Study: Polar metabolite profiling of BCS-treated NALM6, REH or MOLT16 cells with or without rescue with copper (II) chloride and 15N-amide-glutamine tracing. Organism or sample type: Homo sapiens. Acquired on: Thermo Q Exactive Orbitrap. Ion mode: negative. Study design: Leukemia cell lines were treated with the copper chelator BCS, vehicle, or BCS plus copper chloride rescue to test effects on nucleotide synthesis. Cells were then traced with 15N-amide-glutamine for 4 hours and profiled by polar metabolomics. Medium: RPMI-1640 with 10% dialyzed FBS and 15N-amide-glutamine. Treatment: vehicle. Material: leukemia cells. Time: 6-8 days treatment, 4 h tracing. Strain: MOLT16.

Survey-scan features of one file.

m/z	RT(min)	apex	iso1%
369.057	9.13	6.2e5	-
563.948	9.13	6.1e5	15
348.063	9.13	5.9e5	-
278.999	9.13	5.6e5	-
390.049	9.13	5.3e5	-
374.054	9.13	4.9e5	-
319.048	9.13	4.6e5	-
317.032	9.13	4.6e5	-
339.057	9.13	4.5e5	-
261.062	9.13	4.5e5	-
277.057	9.13	4.3e5	-
272.089	9.13	4.2e5	-
390.037	9.13	4.0e5	-
409.044	9.13	3.6e5	-
255.233	9.13	3.5e5	-
291.084	9.13	3.4e5	-
383.986	9.13	3.3e5	-
429.048	9.13	3.1e5	-
361.022	9.13	3.0e5	-
247.046	9.13	2.9e5	-
392.053	9.13	2.8e5	-
264.073	9.13	2.5e5	-
293.177	9.13	2.5e5	-
303.053	9.13	2.3e5	-
292.068	9.13	2.3e5	-
363.057	9.13	2.2e5	-
345.028	9.13	2.2e5	-
409.099	9.13	2.2e5	-
341.073	9.13	2.2e5	-
461.075	9.13	2.2e5	-
421.062	9.13	2.1e5	-
386.066	9.13	2.1e5	-
386.042	9.13	2.1e5	-
333.028	9.13	1.9e5	-
389.014	9.13	1.9e5	-
382.064	9.13	1.9e5	-
432.128	9.13	1.9e5	-
321.047	9.13	1.9e5	-
496.096	9.13	1.7e5	-
263.041	9.13	1.7e5	-
357.027	9.13	1.7e5	-
362.042	9.13	1.7e5	-
447.059	9.13	1.6e5	-
391.069	9.13	1.6e5	-
235.047	9.13	1.6e5	-
431.095	9.13	1.5e5	-
417.048	9.13	1.5e5	-
448.078	9.13	1.4e5	-
73.030	9.16	1.8e6	-
103.004	9.16	1.2e6	-
260.992	9.16	1.1e6	-
75.009	9.16	1.0e6	-
131.000	9.16	6.4e5	-
80.965	9.21	1.5e6	-
117.021	9.21	1.3e6	-
366.068	9.21	2.8e5	-
119.037	9.23	2.4e6	-
89.025	9.23	1.2e6	-
105.020	9.23	1.1e6	-
130.016	9.23	1.0e6	-
96.970	9.23	9.2e5	-
88.988	9.23	6.8e5	-
88.004	9.23	6.2e5	-
102.020	9.23	4.9e5	-
379.052	9.23	4.1e5	-
226.997	9.23	3.4e5	-
389.013	9.26	1.2e6	-
229.977	9.26	1.2e6	-
157.016	9.26	1.0e6	-
88.012	9.26	9.9e5	-
255.233	9.26	9.2e5	-
435.078	9.26	8.4e5	-
339.057	9.26	8.1e5	-
124.000	9.26	7.9e5	-
334.077	9.26	7.7e5	-
245.031	9.26	6.8e5	-
261.062	9.26	6.7e5	-
335.043	9.26	6.5e5	-
365.036	9.26	6.4e5	-
265.057	9.26	6.1e5	-
277.057	9.26	5.8e5	-
255.062	9.26	5.7e5	-
320.062	9.26	5.3e5	-
350.049	9.26	5.1e5	-
272.089	9.26	4.7e5	-
337.089	9.26	4.7e5	-
275.014	9.26	4.5e5	-
303.466	9.26	4.2e5	-
426.937	9.26	3.4e5	-
426.954	9.26	3.3e5	-
549.060	9.26	3.1e5	-
607.939	9.28	2.2e6	-
234.992	9.28	1.5e6	-
169.993	9.28	1.5e6	-
393.014	9.28	1.4e6	-
437.021	9.28	1.3e6	-
393.048	9.28	1.3e6	-
570.998	9.28	1.3e6	-
231.063	9.28	9.2e5	-
391.033	9.28	6.2e5	-
353.993	9.28	5.9e5	-
535.075	9.28	5.8e5	-
307.990	9.28	5.5e5	-
371.019	9.28	4.5e5	-
374.053	9.28	4.4e5	-
382.063	9.28	3.5e5	-
392.052	9.28	3.3e5	-
563.948	9.28	3.2e5	-
262.057	9.28	3.1e5	-
409.099	9.28	2.9e5	-
287.043	9.28	2.8e5	-
364.991	9.30	8.3e5	-
263.041	9.33	2.9e5	-
72.993	9.35	2.2e6	-
83.014	9.35	2.0e6	-
131.036	9.35	1.2e6	-
259.984	9.35	5.3e5	-
607.939	9.38	6.3e5	19
234.992	9.38	5.8e5	-
272.089	9.38	4.6e5	-
549.059	9.38	4.3e5	-
375.015	9.38	3.0e5	-
283.265	9.38	2.8e5	-
353.993	9.38	2.7e5	-
380.064	9.38	2.5e5	-
397.110	9.38	1.9e5	-
275.013	9.38	1.8e5	-
390.017	9.38	1.7e5	-
381.024	9.38	1.6e5	-
459.087	9.38	1.5e5	-
327.033	9.38	1.5e5	-
565.036	9.38	1.5e5	-
257.982	9.40	2.3e6	3
131.048	9.40	1.7e6	-
190.037	9.40	1.5e6	-
86.001	9.40	1.5e6	-
364.991	9.40	8.1e5	39
212.076	9.40	7.4e5	-
365.036	9.40	6.3e5	4
382.063	9.40	5.3e5	-
335.043	9.40	5.2e5	4
426.955	9.40	4.6e5	-
363.039	9.40	4.4e5	-
319.048	9.40	3.8e5	-
276.987	9.40	3.7e5	-
308.981	9.40	3.6e5	-
387.067	9.40	3.3e5	-
265.020	9.40	3.3e5	-
408.060	9.40	3.3e5	-
346.047	9.40	2.9e5	-
393.068	9.40	2.8e5	-
310.079	9.40	2.7e5	-
550.061	9.40	2.5e5	-
572.001	9.40	2.5e5	-
364.041	9.40	2.2e5	-
89.025	9.43	1.0e6	-
130.016	9.43	6.3e5	-
350.049	9.43	5.3e5	-
74.025	9.43	5.2e5	-
535.077	9.43	4.0e5	-
303.466	9.43	3.1e5	-
423.079	9.43	2.7e5	-
393.049	9.48	1.9e6	-
155.000	9.48	1.2e6	-
364.991	9.48	1.2e6	-
305.052	9.48	1.1e6	-
347.043	9.48	8.8e5	-
374.054	9.48	8.1e5	-
327.048	9.48	7.0e5	7
409.099	9.48	6.6e5	-
393.014	9.48	5.6e5	-
390.049	9.48	4.6e5	-
337.090	9.48	4.4e5	-
435.079	9.48	3.9e5	-
348.058	9.48	3.8e5	-
330.980	9.48	3.6e5	-
349.059	9.48	3.6e5	-
477.069	9.48	3.4e5	-
426.938	9.48	3.4e5	7
359.027	9.48	3.3e5	-
265.020	9.48	2.9e5	-
274.057	9.48	2.6e5	-
571.055	9.48	2.6e5	-
293.176	9.48	2.3e5	-
260.992	9.50	1.8e6	-
131.036	9.50	1.2e6	-
109.042	9.53	2.7e5	-
230.068	9.53	1.7e5	-
119.037	9.55	2.0e6	-
345.058	9.55	2.0e6	18
198.991	9.55	1.9e6	-
321.047	9.55	1.7e6	12
292.068	9.55	1.6e6	12
534.125	9.55	1.5e6	21
199.983	9.55	1.3e6	-
364.991	9.55	1.2e6	-
86.001	9.55	1.0e6	-
347.044	9.55	9.9e5	25
154.016	9.55	9.4e5	-
152.990	9.55	9.0e5	-
124.000	9.55	8.1e5	-
461.076	9.55	7.3e5	18
392.066	9.55	7.1e5	-
381.049	9.55	5.9e5	-
219.052	9.55	5.7e5	-
335.044	9.55	5.5e5	-
319.079	9.55	5.0e5	-
397.964	9.55	4.9e5	-
265.021	9.55	4.8e5	-
272.090	9.55	4.7e5	-
126.021	9.55	4.1e5	-
259.985	9.55	4.0e5	-
380.065	9.55	4.0e5	-
551.072	9.55	3.9e5	-
229.047	9.55	3.8e5	-
293.052	9.55	3.7e5	-
437.021	9.55	3.7e5	-
200.998	9.55	3.7e5	-
389.085	9.55	3.6e5	-
431.096	9.55	3.5e5	-
291.073	9.55	3.4e5	-
265.057	9.55	3.3e5	-
468.101	9.55	3.0e5	-
235.047	9.55	2.8e5	-
273.073	9.55	2.6e5	-
261.062	9.55	2.5e5	-
362.994	9.55	2.5e5	-
503.082	9.55	2.5e5	-
407.084	9.55	2.4e5	-
496.096	9.55	2.4e5	-
449.077	9.55	2.3e5	-
460.080	9.55	2.3e5	-
335.076	9.55	2.2e5	-
389.054	9.55	2.0e5	-
394.063	9.55	2.0e5	-
295.068	9.55	1.9e5	-
365.084	9.55	1.9e5	-
390.018	9.55	1.8e5	-
467.117	9.55	1.8e5	-
437.107	9.55	1.7e5	-
504.083	9.55	1.7e5	-
406.009	9.57	2.4e6	15
170.011	9.57	1.6e6	-
391.034	9.57	1.6e6	23
201.022	9.57	1.4e6	-
392.053	9.57	1.3e6	-
229.977	9.57	1.3e6	9
278.999	9.57	9.6e5	-
247.046	9.57	8.8e5	-
317.033	9.57	7.4e5	16
182.060	9.57	7.3e5	-
489.072	9.57	6.6e5	-
234.992	9.57	5.9e5	-
409.100	9.57	5.5e5	43
255.234	9.57	4.8e5	-
361.023	9.57	4.7e5	-
349.060	9.57	4.3e5	32
245.031	9.57	4.2e5	-
390.038	9.57	4.2e5	-
255.063	9.57	4.1e5	-
363.039	9.57	3.9e5	-
245.972	9.57	3.6e5	-
360.028	9.57	3.2e5	-
319.049	9.57	3.0e5	-
262.057	9.57	2.7e5	-
254.992	9.57	2.6e5	-
390.999	9.57	2.6e5	-
242.068	9.57	2.5e5	-
316.037	9.57	2.4e5	-
505.067	9.57	2.3e5	-
447.061	9.57	2.3e5	-
507.081	9.57	1.9e5	-
295.886	9.57	1.8e5	-
567.032	9.57	1.8e5	-
346.047	9.57	1.7e5	-
278.003	9.57	1.7e5	-
277.944	9.57	1.6e5	-
259.047	9.57	1.6e5	-
435.062	9.57	1.6e5	-
407.029	9.57	1.5e5	-
333.028	9.57	1.5e5	-
313.038	9.57	1.4e5	-
372.040	9.57	1.4e5	-
390.082	9.62	4.9e5	40
344.061	9.62	3.3e5	-
389.035	9.62	3.3e5	-
477.071	9.62	2.0e5	-
244.060	9.62	1.1e6	-
387.068	9.62	3.5e5	-
258.986	9.62	2.0e5	-
350.976	9.62	1.5e5	-
550.120	9.64	4.4e5	22
327.034	9.64	3.4e5	-
275.014	9.67	2.0e5	-
242.177	9.67	1.9e5	-
256.237	9.67	1.8e5	-
333.068	9.67	1.7e5	-
335.063	9.67	1.5e5	-
251.042	9.67	1.5e5	-
405.029	9.67	1.4e5	-
112.990	9.70	2.3e6	-
244.060	9.70	1.6e6	-
80.965	9.70	1.1e6	-
88.988	9.70	9.0e5	-
426.955	9.70	3.1e5	-
384.079	9.70	2.0e5	-
426.070	9.70	2.0e5	-
276.073	9.70	1.7e5	-
419.069	9.70	1.7e5	-
232.047	9.70	1.6e5	-
353.053	9.70	1.5e5	-
274.001	9.70	1.5e5	-
309.019	9.75	2.3e6	12
396.999	9.75	1.7e6	14
409.044	9.75	1.5e6	-
163.026	9.75	1.4e6	-
257.982	9.75	1.4e6	15
244.060	9.75	1.3e6	-
573.031	9.75	1.2e6	24
229.977	9.75	1.1e6	-
373.039	9.75	1.1e6	-
381.049	9.75	8.1e5	2
392.053	9.75	8.0e5	-
427.054	9.75	7.9e5	13
334.076	9.75	5.5e5	-
409.099	9.75	5.3e5	-
339.057	9.75	5.1e5	17
292.068	9.75	4.9e5	-
335.043	9.75	4.8e5	-
247.046	9.75	4.8e5	-
349.059	9.75	4.1e5	-
253.003	9.75	4.1e5	-
408.060	9.75	4.0e5	23
374.054	9.75	3.4e5	-
308.982	9.75	3.3e5	-
392.065	9.75	3.2e5	-
570.998	9.75	3.1e5	7
408.047	9.75	3.0e5	-
283.265	9.75	2.9e5	-
262.018	9.75	2.8e5	-
389.034	9.75	2.7e5	-
401.058	9.75	2.5e5	-
426.058	9.75	2.5e5	-
353.009	9.75	2.4e5	-
589.026	9.75	2.3e5	15
287.041	9.75	2.3e5	-
380.064	9.75	2.3e5	-
382.064	9.75	2.3e5	-
505.065	9.75	2.2e5	-
306.008	9.75	2.0e5	-
350.073	9.75	2.0e5	-
362.043	9.75	1.9e5	-
334.047	9.75	1.7e5	-
245.972	9.75	1.7e5	-
407.063	9.75	1.6e5	-
383.065	9.75	1.6e5	-
394.064	9.75	1.6e5	-
259.046	9.75	1.6e5	-
322.981	9.75	1.5e5	-
341.073	9.75	1.5e5	-
542.100	9.75	1.5e5	-
407.013	9.75	1.5e5	-
249.062	9.75	1.5e5	-
233.155	9.75	1.5e5	-
229.987	9.75	1.5e5	-
236.998	9.75	1.4e5	-
351.058	9.79	2.2e6	-
244.060	9.79	8.9e5	-
214.050	9.82	5.1e5	-
320.063	9.84	2.2e6	12
261.073	9.84	2.1e6	10
489.070	9.84	2.1e5	-
127.005	9.84	2.0e6	-
323.063	9.84	2.0e6	18
374.042	9.84	1.9e6	-
431.077	9.84	1.9e6	16
307.065	9.84	1.7e6	11
305.052	9.84	1.6e6	34
175.034	9.84	1.5e6	-
175.019	9.84	1.5e6	-
137.042	9.84	1.5e6	-
119.037	9.84	1.4e6	-
175.018	9.84	1.4e6	-
190.037	9.84	1.3e6	-
436.082	9.84	1.1e6	32
475.067	9.84	1.1e6	30
321.047	9.84	1.0e6	-
182.060	9.84	9.9e5	-
376.041	9.84	9.5e5	-
345.058	9.84	8.0e5	21
366.068	9.84	7.7e5	-
358.047	9.84	7.2e5	-
349.042	9.84	7.0e5	-
118.053	9.84	6.0e5	-
335.063	9.84	5.9e5	-
327.048	9.84	5.7e5	-
201.022	9.84	5.7e5	-
294.083	9.84	5.5e5	-
339.959	9.84	5.3e5	13
251.024	9.84	4.9e5	-
